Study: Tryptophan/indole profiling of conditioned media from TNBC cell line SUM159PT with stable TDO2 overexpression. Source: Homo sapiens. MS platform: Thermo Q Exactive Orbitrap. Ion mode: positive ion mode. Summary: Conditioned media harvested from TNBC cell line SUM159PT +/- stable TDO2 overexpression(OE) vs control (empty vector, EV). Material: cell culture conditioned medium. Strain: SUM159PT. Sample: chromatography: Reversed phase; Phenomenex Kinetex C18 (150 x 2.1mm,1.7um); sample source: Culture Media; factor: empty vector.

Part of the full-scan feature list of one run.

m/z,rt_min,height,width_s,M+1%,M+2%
178.009,0.66,3.1e5,4,-,-
180.904,0.66,2.4e5,6,-,-
603.203,0.66,1.8e5,3,-,-
538.980,0.66,1.3e5,2,-,-
625.185,0.66,1.2e5,3,-,-
263.026,0.66,9.9e4,2,-,-
221.186,0.66,8.4e4,2,-,-
261.011,0.66,6.0e5,3,8,29
137.071,0.66,5.0e5,4,-,-
170.042,0.66,4.5e5,4,-,-
352.164,0.66,3.1e5,2,-,-
200.906,0.66,1.3e5,4,-,-
386.158,0.66,9.5e4,2,-,-
370.175,0.66,8.5e4,4,-,-
382.966,0.66,8.3e4,2,-,-
203.061,0.66,7.3e4,2,-,-
198.085,0.66,4.5e4,2,-,-
147.117,0.67,3.5e5,3,-,-
381.046,0.67,3.0e5,4,-,-
163.060,0.67,2.3e5,3,-,-
380.969,0.67,2.1e5,3,-,-
359.064,0.67,1.8e5,3,-,-
183.086,0.67,1.6e5,3,-,-
311.983,0.67,1.5e5,3,-,-
320.865,0.67,1.5e5,3,-,-
106.086,0.67,1.1e5,4,-,-
204.140,0.67,1.0e5,2,-,-
124.938,0.67,1.0e5,5,-,-
333.964,0.67,9.7e4,2,-,-
219.047,0.67,8.9e4,4,-,-
310.998,0.67,8.3e4,2,-,-
342.847,0.67,7.5e4,3,-,-
522.987,0.67,7.4e4,2,-,-
438.928,0.67,6.9e4,2,-,-
290.001,0.67,5.2e4,3,-,-
297.967,0.67,4.9e4,2,-,-
325.112,0.67,2.7e5,3,15,-
85.028,0.67,2.5e5,3,-,-
485.064,0.67,2.1e5,3,-,-
127.039,0.67,1.5e5,5,-,-
284.888,0.67,1.1e5,3,-,-
97.028,0.67,9.5e4,3,-,-
220.634,0.67,8.1e4,2,-,-
501.005,0.67,7.9e4,3,-,-
292.155,0.67,7.5e4,2,-,-
247.058,0.67,7.4e4,3,-,-
382.865,0.67,7.3e4,4,-,-
181.008,0.67,5.5e4,3,-,-
198.097,0.67,4.7e4,4,-,-
129.054,0.67,4.7e4,2,-,-
204.087,0.67,4.3e4,5,-,-
145.050,0.68,2.5e5,4,-,-
261.037,0.68,1.8e5,3,-,-
227.125,0.68,1.4e5,2,-,-
262.906,0.68,4.5e5,4,-,-
343.123,0.68,2.4e5,3,13,-
159.051,0.68,1.6e5,3,-,-
203.015,0.68,1.4e5,4,-,-
116.995,0.68,8.8e4,4,-,-
158.922,0.68,8.5e4,5,-,-
121.072,0.68,8.3e4,3,-,-
300.992,0.68,4.2e4,2,-,-
205.081,0.68,4.0e4,2,-,-
246.040,0.68,3.5e4,3,-,-
458.186,0.68,3.5e4,3,-,-
278.880,0.68,2.8e4,2,-,-
138.053,0.69,5.4e5,6,-,-
117.068,0.69,1.2e5,4,-,-
360.149,0.69,1.1e5,5,-,-
224.058,0.69,1.0e5,4,-,-
100.988,0.69,8.9e4,5,-,-
181.033,0.69,8.2e4,3,-,-
160.097,0.69,6.6e4,3,-,-
229.129,0.69,6.2e4,3,-,-
282.064,0.69,5.6e4,4,-,-
196.961,0.69,5.6e4,3,-,-
310.113,0.69,5.3e4,4,-,-
179.048,0.69,4.0e4,2,-,-
133.074,0.69,3.3e4,2,-,-
235.092,0.69,3.2e4,2,-,-
304.045,0.69,3.1e4,3,-,-
275.067,0.69,3.1e4,2,-,-
279.993,0.69,2.8e4,2,-,-
240.924,0.70,1.0e5,4,-,-
214.051,0.70,6.4e4,4,-,-
154.059,0.70,4.7e4,3,-,-
332.094,0.70,4.4e4,3,-,-
253.085,0.70,4.3e4,3,-,-
199.169,0.70,2.3e4,11,-,-
361.019,0.70,1.8e5,4,-,-
309.137,0.70,1.3e5,2,-,-
415.032,0.70,1.1e5,3,-,-
217.082,0.70,9.5e4,3,-,-
437.014,0.70,8.3e4,3,-,-
231.134,0.70,8.1e4,2,-,-
427.094,0.70,7.4e4,4,-,-
201.052,0.70,5.7e4,4,-,-
114.073,0.70,4.8e4,13,-,-
162.076,0.70,4.7e4,3,-,-
276.118,0.70,4.5e4,3,-,-
217.104,0.70,4.4e4,8,-,-
239.064,0.70,4.4e4,3,-,-
109.101,0.70,3.7e4,11,-,-
122.071,0.70,3.6e4,6,-,-
158.081,0.70,3.2e4,12,-,-
169.122,0.70,3.2e4,12,-,-
264.053,0.70,3.0e4,5,-,-
480.978,0.70,2.6e4,2,-,-
238.012,0.70,2.5e4,5,-,-
241.079,0.70,2.4e4,2,-,-
87.080,0.70,2.2e4,11,-,-
339.038,0.71,5.7e5,3,10,-
141.066,0.71,2.1e5,5,-,-
120.966,0.71,1.4e5,6,-,-
148.133,0.71,1.4e5,3,-,-
162.050,0.71,8.7e4,3,-,-
118.082,0.71,6.3e4,5,-,-
178.071,0.71,5.8e4,4,-,-
139.050,0.71,5.5e4,3,-,-
188.074,0.71,5.4e4,2,-,-
223.034,0.71,4.4e4,4,-,-
252.120,0.71,4.3e4,13,-,-
458.996,0.71,4.2e4,3,-,-
117.076,0.71,4.1e4,2,-,-
157.122,0.71,2.3e4,5,-,-
74.060,0.71,5.2e5,14,-,-
346.009,0.71,3.8e5,3,12,-
102.128,0.71,3.0e5,5,-,-
134.027,0.71,1.8e5,4,-,-
381.986,0.71,1.0e5,3,-,-
367.991,0.71,9.8e4,4,-,-
389.972,0.71,7.3e4,3,-,-
143.081,0.71,5.2e4,3,-,-
121.053,0.71,4.4e4,3,-,-
194.096,0.71,4.3e4,7,-,-
127.075,0.71,3.8e4,5,-,-
219.097,0.71,3.7e4,3,-,-
418.978,0.71,3.5e4,3,-,-
403.967,0.71,2.9e4,4,-,-
383.982,0.71,2.9e4,3,-,-
220.008,0.71,2.6e4,3,-,-
172.152,0.71,2.5e4,10,-,-
139.112,0.71,2.4e4,11,-,-
122.060,0.71,2.3e4,12,-,-
187.126,0.71,2.2e4,7,-,-
192.845,0.71,2.2e4,5,-,-
201.087,0.71,2.1e4,3,-,-
344.014,0.71,2.1e4,1,-,-
255.097,0.71,1.9e4,1,-,-
159.063,0.72,2.7e5,5,-,-
142.086,0.72,1.4e5,3,-,-
84.056,0.72,1.1e5,64,-,-
116.107,0.72,5.6e4,7,-,-
189.073,0.72,4.0e4,4,-,-
150.998,0.72,3.3e4,5,-,-
178.017,0.72,3.1e4,4,-,-
71.049,0.72,3.0e4,3,-,-
88.021,0.72,2.6e4,2,-,-
115.095,0.72,2.2e4,9,-,-
192.159,0.73,2.6e5,2,-,-
119.070,0.73,8.1e4,5,-,-
228.097,0.73,5.0e4,3,-,-
126.066,0.73,3.4e4,3,-,-
144.102,0.73,5.5e5,3,6,-
171.076,0.73,2.2e5,3,-,-
137.081,0.73,1.9e5,4,-,-
158.118,0.73,7.0e4,3,-,-
249.108,0.73,4.7e4,5,-,-
145.108,0.73,4.4e4,3,-,-
194.117,0.73,3.7e4,7,-,-
187.058,0.73,2.1e4,2,-,-
261.996,0.74,2.1e5,6,-,-
303.022,0.74,1.3e5,6,-,-
252.011,0.74,1.1e5,5,-,-
170.117,0.74,3.5e4,2,-,-
279.022,0.74,3.4e4,3,-,-
234.001,0.74,2.7e4,4,-,-
227.999,0.75,2.0e5,3,-,-
280.006,0.75,1.5e5,6,-,-
255.145,0.75,1.0e5,4,-,-
242.077,0.75,9.8e4,3,-,-
249.981,0.75,8.0e4,4,-,-
283.977,0.75,4.8e4,4,-,-
275.027,0.75,4.4e4,6,-,-
246.090,0.75,4.3e4,3,-,-
351.965,0.75,3.9e4,4,-,-
218.125,0.75,3.0e4,2,-,-
170.093,0.75,2.1e4,7,-,-
151.096,0.75,2.0e4,10,-,-
206.820,0.75,2.0e4,3,-,-
175.108,0.75,1.7e5,4,-,-
136.043,0.75,5.0e4,5,-,-
103.087,0.75,4.6e4,9,-,-
173.916,0.75,4.6e4,6,-,-
197.090,0.75,4.0e4,5,-,-
100.087,0.75,3.6e4,8,-,-
175.913,0.75,3.3e4,6,-,-
277.103,0.75,3.0e4,4,-,-
128.118,0.75,2.8e4,7,-,-
113.107,0.75,2.3e4,8,-,-
